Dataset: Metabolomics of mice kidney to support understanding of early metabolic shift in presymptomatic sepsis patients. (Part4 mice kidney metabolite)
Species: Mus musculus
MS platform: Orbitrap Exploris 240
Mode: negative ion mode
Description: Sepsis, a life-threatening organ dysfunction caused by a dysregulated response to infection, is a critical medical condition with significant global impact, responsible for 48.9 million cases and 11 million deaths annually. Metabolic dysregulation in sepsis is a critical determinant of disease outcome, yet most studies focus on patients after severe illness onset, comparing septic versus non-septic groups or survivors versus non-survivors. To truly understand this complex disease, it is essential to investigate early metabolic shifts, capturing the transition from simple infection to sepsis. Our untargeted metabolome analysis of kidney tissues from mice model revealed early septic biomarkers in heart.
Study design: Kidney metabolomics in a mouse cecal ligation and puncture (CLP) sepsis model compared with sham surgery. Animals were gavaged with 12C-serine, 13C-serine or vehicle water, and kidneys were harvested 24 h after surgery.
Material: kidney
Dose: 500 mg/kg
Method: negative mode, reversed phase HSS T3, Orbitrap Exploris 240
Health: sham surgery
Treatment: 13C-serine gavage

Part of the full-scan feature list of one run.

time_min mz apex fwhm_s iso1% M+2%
2.63 227.960 1.9e5 4 - -
2.63 208.910 1.8e5 4 - -
2.63 256.894 1.5e5 4 - -
2.63 210.958 1.5e5 4 - -
2.63 383.940 1.5e5 4 - -
2.63 244.963 1.3e5 5 11 -
2.63 275.906 1.2e5 4 - -
2.63 234.934 1.1e5 5 - -
2.63 290.010 9.9e4 5 - -
2.63 250.905 9.7e4 4 - -
2.63 244.004 9.6e4 5 - -
2.63 311.883 9.2e4 4 - -
2.63 256.963 9.1e4 5 - -
2.63 260.934 8.7e4 4 - -
2.63 373.890 8.6e4 5 - -
2.63 330.916 7.5e4 5 - -
2.63 385.891 7.4e4 4 - -
2.63 212.973 6.1e4 3 - -
2.63 322.940 5.6e4 5 - -
2.63 246.934 5.4e4 6 - -
2.63 270.911 5.1e4 5 - -
2.63 313.880 5.1e4 4 - -
2.63 340.945 4.7e4 6 - -
2.63 302.900 4.6e4 4 - -
2.63 439.032 4.6e4 3 - -
2.63 366.893 4.5e4 4 - -
2.63 279.919 4.2e4 5 - -
2.63 286.882 4.1e4 4 - -
2.63 548.824 4.1e4 5 - -
2.64 134.865 2.9e5 7 - -
2.64 302.136 2.5e5 5 13 -
2.64 217.931 2.0e5 4 - -
2.64 262.015 1.4e5 5 7 11
2.64 255.822 1.1e5 24 - -
2.64 312.911 1.1e5 4 - -
2.64 253.908 1.1e5 4 - -
2.64 257.819 1.0e5 23 - -
2.64 348.888 9.1e4 4 - -
2.64 210.907 8.7e4 5 - -
2.64 255.905 6.6e4 4 - -
